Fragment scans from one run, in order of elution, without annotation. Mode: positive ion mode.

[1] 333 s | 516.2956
strong (>30%): 74.0970
medium (5-30%): 57.0706 119.0858 224.8400
weak (<5%): 56.0637

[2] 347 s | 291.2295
strong (>30%): 291.2291
medium (5-30%): 57.0705 70.0406 71.0860 85.1014 89.0600 220.8793 220.9045
weak (<5%): 138.9019 170.0958

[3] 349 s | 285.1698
strong (>30%): 171.0139
medium (5-30%): 153.0030 155.0190 237.0973
weak (<5%): 149.0184 194.0295 221.1017

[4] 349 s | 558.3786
strong (>30%): 74.0970
medium (5-30%): 57.0705 133.1012
weak (<5%): 149.0960

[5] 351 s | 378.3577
strong (>30%): 74.0970 217.8655
medium (5-30%): 57.0705 217.8924 303.3185
weak (<5%): 50.9593 52.9827 59.9039 79.9747 278.0610

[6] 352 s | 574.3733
strong (>30%): 74.0970
medium (5-30%): 57.0705 95.9192 147.0815 152.8162 246.9509 303.3473

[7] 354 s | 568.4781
strong (>30%): 74.0970
medium (5-30%): 57.0704 219.9060 568.4712
weak (<5%): 85.1017 165.1543 215.9059 219.9319 303.3342 409.4713

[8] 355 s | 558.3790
strong (>30%): 74.0970
medium (5-30%): 57.0706 133.1012
weak (<5%): 89.0599 90.9774 149.0960 171.1024

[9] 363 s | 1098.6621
strong (>30%): 286.1134 453.2444 498.2657 558.2874 1098.6630
medium (5-30%): 218.9788 219.0057 304.1238 365.2517 387.2340 516.2777 742.4683 914.4807 1080.6560

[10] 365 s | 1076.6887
strong (>30%): 1076.6763
medium (5-30%): 177.0257 281.1826 320.2291 391.2661 410.1324 463.2485 675.4598 721.4497 746.5013 818.4830 879.8118
weak (<5%): 483.2039 730.5138

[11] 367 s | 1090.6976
strong (>30%): 391.2672 721.4463 1090.6969
medium (5-30%): 281.1832 320.2304 365.2519 463.2521 689.4816 760.5189 832.5028
weak (<5%): 375.2728 392.2449 562.3206 590.4147

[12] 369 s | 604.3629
strong (>30%): 74.0970 119.0856
medium (5-30%): 57.0706 133.0649
weak (<5%): 83.0493 111.0441 224.8828 263.1275

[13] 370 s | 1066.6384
strong (>30%): 1048.6217 1066.6378
medium (5-30%): 286.1131 289.1495 303.3322 369.1385 379.2670 467.2592 512.2831 684.4675 724.4606 725.4184 743.4310 1030.6208

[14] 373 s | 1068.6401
strong (>30%): 1050.6346 1068.6427
medium (5-30%): 86.0971 218.0823 286.1142 289.1500 365.2533 366.2557 369.1405 370.1433 499.2709 686.4729 725.4629 726.4656

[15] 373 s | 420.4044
strong (>30%): 74.0970
medium (5-30%): 57.0706 219.4093
weak (<5%): 100.6375 109.6419 141.5021 163.7502

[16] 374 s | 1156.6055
strong (>30%): 409.1314 1088.6154 1110.5988
medium (5-30%): 286.1127 303.3342 365.2514 369.1389 702.4752 724.4531 746.4418 763.3524 772.4545 1070.6129 1092.5983

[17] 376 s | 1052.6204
strong (>30%): 1034.6127 1052.6230
medium (5-30%): 224.8779 275.1322 286.1138 355.1230 365.2510 375.2383 387.2335 453.2443 476.2859 498.2677 684.4586 724.4574

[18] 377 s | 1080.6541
strong (>30%): 1080.6534
medium (5-30%): 286.1134 289.1497 365.2520 369.1390 453.2445 498.2657 698.4828 711.3998 716.4951 729.4163 738.4747 1044.6301 1062.6431

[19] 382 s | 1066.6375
strong (>30%): 1066.6372
medium (5-30%): 275.1327 286.1131 355.1232 365.2515 453.2429 476.2841 498.2670 698.4825 715.3994 724.4630 738.4752 1048.6290
weak (<5%): 716.4916

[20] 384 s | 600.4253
strong (>30%): 74.0970
medium (5-30%): 57.0705 89.0604 133.1012 217.7671 217.7943
weak (<5%): 53.9207 289.1833 303.3173 303.3506

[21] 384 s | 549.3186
strong (>30%): 549.3181
medium (5-30%): 74.0970 80.9481 82.9453 90.9768 158.9648 224.8690 224.8915 401.2299 419.9225 433.8463

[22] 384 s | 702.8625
strong (>30%): 90.9771 158.9639 218.1541 226.9514
medium (5-30%): 226.9267 362.9245
weak (<5%): 105.9695 199.7964 303.3161 466.3716 514.9112 617.6459 623.5551

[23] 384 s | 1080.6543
strong (>30%): 1080.6541
medium (5-30%): 218.9040 218.9312 286.1145 289.1498 365.2549 369.1389 453.2427 498.2640 698.4807 711.4069 729.4153 738.4727 1062.6434

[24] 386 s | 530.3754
strong (>30%): 74.0970 401.2235
medium (5-30%): 57.0705 224.8860 345.1644 457.2876 484.2356
weak (<5%): 69.0522 82.0910 201.0053 249.7565 289.0974

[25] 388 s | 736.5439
strong (>30%): 74.0970
medium (5-30%): 57.0705 110.8844 224.8800 255.0920 311.8999 321.3076 495.2666 570.7766 675.4703
weak (<5%): 88.0796

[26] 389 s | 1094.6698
strong (>30%): 1076.6610 1094.6708
medium (5-30%): 286.1142 289.1509 303.3314 365.2501 369.1391 453.2448 476.2866 498.2702 712.5032 729.4189 730.5126 752.4858

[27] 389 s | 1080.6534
strong (>30%): 1080.6542
medium (5-30%): 226.9517 286.1130 289.1489 365.2514 369.1372 453.2412 476.2799 498.2648 698.4807 729.4018 738.4731 1044.6345 1062.6390

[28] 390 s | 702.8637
strong (>30%): 90.9770 158.9641 226.9514
medium (5-30%): 226.9267 303.3354
weak (<5%): 119.8450 126.1318 165.9581 202.1700 350.4279 362.9262

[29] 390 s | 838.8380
strong (>30%): 90.9771 158.9641 226.9514
medium (5-30%): 221.0324 221.0576 226.9268 362.9247 430.9109
weak (<5%): 294.9382 472.7030 517.2284 613.8540

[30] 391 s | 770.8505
strong (>30%): 90.9770 158.9641 226.9513
medium (5-30%): 220.1221 362.9240
weak (<5%): 285.0406 294.9375 481.2615

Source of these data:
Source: Bacillus subtilis
MS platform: Q Exactive HF
Study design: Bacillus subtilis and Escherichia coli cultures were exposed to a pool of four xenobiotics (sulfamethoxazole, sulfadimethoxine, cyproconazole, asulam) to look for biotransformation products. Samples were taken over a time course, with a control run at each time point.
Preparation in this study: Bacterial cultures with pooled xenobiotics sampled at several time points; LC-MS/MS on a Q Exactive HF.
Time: time point 4
Method: Q Exactive HF
Study: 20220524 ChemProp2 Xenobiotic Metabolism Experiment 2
